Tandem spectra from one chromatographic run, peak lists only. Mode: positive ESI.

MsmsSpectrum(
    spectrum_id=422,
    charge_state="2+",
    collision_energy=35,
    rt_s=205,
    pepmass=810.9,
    productMz=np.array([666.1, 680.1, 681.1, 722.4, 723.2, 736.4, 737.1, 788.1, 793.2, 1065.6, 1066.7, 1164.6, 1165.6, 1221.7]),
    ab=np.array([22, 100, 17, 14, 16, 80, 86, 27, 15, 14, 12, 30, 19, 18])
)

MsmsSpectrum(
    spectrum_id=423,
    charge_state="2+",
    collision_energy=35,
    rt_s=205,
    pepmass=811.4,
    productMz=np.array([665.9, 666.6, 679.9, 680.6, 722.6, 736.6, 737.6, 788.1, 789.1, 793.8, 1065.5, 1164.6, 1165.6, 1221.6]),
    ab=np.array([12, 9, 38, 31, 13, 100, 27, 15, 7, 7, 9, 21, 13, 7])
)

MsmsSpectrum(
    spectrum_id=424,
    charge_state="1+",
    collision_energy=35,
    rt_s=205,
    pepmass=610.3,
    productMz=np.array([195.1, 236.2, 365.3, 366.3, 368.2, 395.3, 396.5, 397.2, 398.3, 436.2, 448.3, 449.3, 577.4, 578.4]),
    ab=np.array([20, 9, 16, 6, 12, 5, 10, 100, 25, 17, 100, 29, 27, 9])
)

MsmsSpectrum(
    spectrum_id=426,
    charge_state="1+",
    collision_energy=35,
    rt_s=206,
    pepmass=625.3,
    productMz=np.array([381.3, 395.3, 411.2, 413.3, 414.3, 593.4, 594.5, 607.4, 608.3]),
    ab=np.array([7, 22, 7, 53, 10, 18, 5, 100, 27])
)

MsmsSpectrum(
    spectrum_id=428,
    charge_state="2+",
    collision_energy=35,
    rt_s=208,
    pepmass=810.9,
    productMz=np.array([665.9, 666.8, 679.9, 680.6, 722.7, 727.6, 736.6, 737.6, 788.2, 1065.5, 1164.7, 1165.7, 1221.7, 1222.7]),
    ab=np.array([10, 8, 26, 35, 13, 6, 100, 17, 18, 6, 20, 9, 6, 6])
)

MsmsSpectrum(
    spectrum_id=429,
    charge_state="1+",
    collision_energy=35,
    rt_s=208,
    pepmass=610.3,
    productMz=np.array([195.1, 236.2, 365.3, 366.2, 368.2, 397.2, 398.3, 436.1, 448.3, 449.3, 450.3, 577.3, 578.3]),
    ab=np.array([16, 8, 12, 4, 8, 100, 23, 13, 90, 23, 4, 22, 8])
)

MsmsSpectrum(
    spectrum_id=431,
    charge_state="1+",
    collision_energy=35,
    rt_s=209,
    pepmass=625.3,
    productMz=np.array([381.2, 395.3, 413.3, 414.2, 593.4, 594.4, 607.3, 608.4, 609.4]),
    ab=np.array([8, 23, 62, 10, 20, 5, 100, 38, 4])
)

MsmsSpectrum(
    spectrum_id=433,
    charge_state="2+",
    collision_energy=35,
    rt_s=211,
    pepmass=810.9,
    productMz=np.array([666.2, 680.1, 681.1, 722.7, 736.4, 737.1, 738.1, 788.1, 793.2, 1065.5, 1164.6, 1165.6, 1221.6, 1222.7]),
    ab=np.array([31, 98, 20, 21, 100, 88, 8, 29, 13, 17, 30, 21, 15, 9])
)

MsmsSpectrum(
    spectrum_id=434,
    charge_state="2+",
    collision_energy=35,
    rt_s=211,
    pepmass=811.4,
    productMz=np.array([665.9, 666.6, 680.1, 681.1, 722.7, 727.8, 736.7, 737.6, 788.1, 793.6, 1065.6, 1164.6, 1165.6, 1221.6]),
    ab=np.array([7, 8, 54, 16, 15, 6, 100, 24, 13, 6, 9, 19, 12, 9])
)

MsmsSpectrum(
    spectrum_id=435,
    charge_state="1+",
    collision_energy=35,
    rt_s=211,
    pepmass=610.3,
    productMz=np.array([195.1, 236.2, 365.3, 366.3, 368.3, 397.3, 398.3, 399.4, 436.2, 437.3, 448.3, 449.3, 577.4, 578.3]),
    ab=np.array([15, 9, 11, 5, 11, 100, 23, 4, 11, 4, 90, 25, 25, 7])
)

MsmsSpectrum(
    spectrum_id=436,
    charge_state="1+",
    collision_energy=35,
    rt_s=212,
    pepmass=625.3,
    productMz=np.array([195.1, 381.4, 395.3, 411.3, 413.3, 414.4, 593.3, 607.4, 608.5]),
    ab=np.array([5, 6, 17, 6, 59, 10, 9, 100, 40])
)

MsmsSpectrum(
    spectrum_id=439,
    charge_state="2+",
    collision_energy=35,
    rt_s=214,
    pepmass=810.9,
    productMz=np.array([665.9, 666.7, 680.1, 681.1, 722.6, 736.6, 737.6, 788.2, 793.2, 1065.5, 1164.6, 1165.6, 1221.6, 1222.7]),
    ab=np.array([11, 8, 57, 11, 14, 100, 19, 18, 8, 8, 18, 11, 8, 7])
)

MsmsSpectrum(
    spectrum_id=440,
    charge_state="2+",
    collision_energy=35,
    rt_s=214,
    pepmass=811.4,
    productMz=np.array([665.9, 666.6, 679.8, 680.6, 722.9, 736.6, 737.6, 788.2, 793.4, 1065.5, 1164.6, 1165.6, 1221.6, 1222.6]),
    ab=np.array([9, 11, 39, 27, 18, 100, 20, 17, 9, 10, 18, 9, 8, 6])
)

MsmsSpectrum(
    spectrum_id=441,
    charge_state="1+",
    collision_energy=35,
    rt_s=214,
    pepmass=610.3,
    productMz=np.array([195.2, 236.2, 365.3, 368.4, 395.3, 397.2, 398.3, 436.2, 448.3, 449.3, 577.3, 578.4]),
    ab=np.array([15, 8, 11, 8, 5, 100, 23, 15, 85, 23, 22, 7])
)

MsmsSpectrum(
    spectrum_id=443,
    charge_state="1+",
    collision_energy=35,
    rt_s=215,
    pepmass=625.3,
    productMz=np.array([381.3, 395.3, 411.3, 413.3, 414.4, 593.3, 594.3, 607.3, 608.4]),
    ab=np.array([8, 10, 9, 57, 15, 13, 5, 100, 31])
)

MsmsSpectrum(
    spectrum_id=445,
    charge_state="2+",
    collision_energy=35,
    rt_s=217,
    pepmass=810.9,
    productMz=np.array([665.8, 666.5, 679.8, 680.6, 722.6, 736.6, 737.5, 788.1, 793.1, 1065.6, 1164.6, 1165.7, 1221.6, 1222.6]),
    ab=np.array([10, 13, 48, 32, 16, 100, 26, 19, 7, 10, 21, 9, 8, 7])
)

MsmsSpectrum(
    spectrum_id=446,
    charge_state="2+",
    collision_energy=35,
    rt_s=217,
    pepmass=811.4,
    productMz=np.array([666.1, 679.8, 680.5, 722.7, 736.6, 737.6, 788.2, 789.1, 792.9, 1065.5, 1066.5, 1164.5, 1165.6, 1221.6]),
    ab=np.array([19, 36, 24, 13, 100, 27, 14, 6, 7, 7, 6, 19, 12, 10])
)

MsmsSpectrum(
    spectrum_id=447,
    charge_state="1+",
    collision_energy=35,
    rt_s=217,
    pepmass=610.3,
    productMz=np.array([195.2, 236.2, 365.3, 366.4, 368.2, 395.3, 396.5, 397.3, 398.2, 436.2, 448.3, 449.3, 577.3, 578.3]),
    ab=np.array([16, 7, 13, 5, 10, 4, 10, 99, 26, 13, 100, 25, 26, 8])
)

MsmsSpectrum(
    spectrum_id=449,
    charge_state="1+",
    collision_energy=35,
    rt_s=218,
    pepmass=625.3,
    productMz=np.array([195.2, 381.4, 395.4, 411.3, 413.2, 414.5, 593.4, 607.4, 608.5, 609.4]),
    ab=np.array([5, 8, 14, 6, 66, 15, 19, 100, 43, 4])
)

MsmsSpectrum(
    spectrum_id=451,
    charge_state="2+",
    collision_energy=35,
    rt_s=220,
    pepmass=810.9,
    productMz=np.array([666.1, 679.8, 680.6, 722.7, 727.7, 736.4, 737.1, 788.2, 793.3, 1065.5, 1164.6, 1165.6, 1221.7, 1222.7]),
    ab=np.array([28, 56, 55, 27, 11, 92, 100, 30, 16, 16, 30, 17, 14, 11])
)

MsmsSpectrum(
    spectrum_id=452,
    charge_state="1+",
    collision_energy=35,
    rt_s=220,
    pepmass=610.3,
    productMz=np.array([195.2, 236.1, 365.2, 366.3, 368.4, 396.5, 397.4, 398.3, 436.2, 448.3, 449.2, 577.3, 578.3]),
    ab=np.array([19, 6, 14, 5, 10, 8, 100, 21, 10, 98, 22, 23, 8])
)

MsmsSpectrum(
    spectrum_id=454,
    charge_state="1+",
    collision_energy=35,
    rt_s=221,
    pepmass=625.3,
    productMz=np.array([195.2, 381.2, 395.4, 411.4, 413.2, 414.2, 593.2, 594.5, 607.3, 608.4, 609.5]),
    ab=np.array([5, 7, 21, 9, 59, 19, 12, 5, 100, 31, 5])
)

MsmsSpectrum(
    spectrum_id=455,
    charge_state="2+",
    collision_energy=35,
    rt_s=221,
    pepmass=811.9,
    productMz=np.array([666.2, 680.1, 681.0, 722.5, 723.2, 727.8, 736.6, 737.6, 788.1, 793.2, 1065.5, 1164.6, 1165.6, 1221.6]),
    ab=np.array([15, 57, 12, 8, 10, 6, 100, 18, 15, 8, 7, 13, 13, 8])
)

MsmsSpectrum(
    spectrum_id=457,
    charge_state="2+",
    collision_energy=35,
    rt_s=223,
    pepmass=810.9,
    productMz=np.array([665.9, 666.6, 679.8, 680.6, 722.7, 727.7, 736.4, 737.0, 737.9, 788.1, 994.5, 1065.6, 1164.6, 1165.6]),
    ab=np.array([13, 13, 50, 52, 20, 10, 100, 78, 14, 21, 11, 12, 22, 21])
)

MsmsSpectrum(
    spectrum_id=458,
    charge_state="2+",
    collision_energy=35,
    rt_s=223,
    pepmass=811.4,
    productMz=np.array([666.1, 679.9, 680.6, 722.7, 736.6, 737.5, 787.9, 788.7, 994.5, 1065.5, 1164.6, 1165.6, 1221.6, 1222.7]),
    ab=np.array([15, 32, 32, 16, 100, 20, 8, 7, 5, 8, 16, 10, 8, 5])
)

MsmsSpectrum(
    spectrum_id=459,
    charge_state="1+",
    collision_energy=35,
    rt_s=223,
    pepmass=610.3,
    productMz=np.array([195.1, 224.2, 236.3, 365.3, 368.3, 396.3, 397.3, 398.3, 436.2, 448.2, 449.3, 450.4, 577.3, 578.3]),
    ab=np.array([16, 4, 7, 18, 12, 4, 100, 25, 15, 87, 26, 5, 22, 10])
)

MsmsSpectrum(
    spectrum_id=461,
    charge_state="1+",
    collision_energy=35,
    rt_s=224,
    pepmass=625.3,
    productMz=np.array([381.3, 395.4, 411.3, 413.2, 414.3, 593.3, 594.3, 607.3, 608.3]),
    ab=np.array([8, 16, 4, 55, 13, 10, 4, 100, 29])
)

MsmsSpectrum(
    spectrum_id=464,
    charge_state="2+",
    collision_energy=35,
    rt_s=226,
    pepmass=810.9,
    productMz=np.array([666.8, 680.0, 681.0, 681.8, 727.3, 736.3, 737.1, 788.1, 793.2, 794.0, 909.6, 1164.6, 1165.7, 1221.6]),
    ab=np.array([7, 71, 25, 8, 7, 62, 100, 21, 16, 10, 8, 8, 9, 7])
)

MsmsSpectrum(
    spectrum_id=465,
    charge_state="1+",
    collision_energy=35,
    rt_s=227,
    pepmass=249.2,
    productMz=np.array([101.1, 115.1, 117.2, 173.1, 174.1, 175.2, 231.1]),
    ab=np.array([6, 32, 13, 100, 7, 6, 8])
)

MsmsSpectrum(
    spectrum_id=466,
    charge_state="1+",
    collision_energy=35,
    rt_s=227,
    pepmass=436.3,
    productMz=np.array([391.0, 392.0]),
    ab=np.array([100, 7])
)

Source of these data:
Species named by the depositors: Glycine max
MS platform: LTQ-FT (Thermo Fisher Scientific)
Sample: tissue: green seed; organism: Glycine max; cultivar: Koitozairai
Data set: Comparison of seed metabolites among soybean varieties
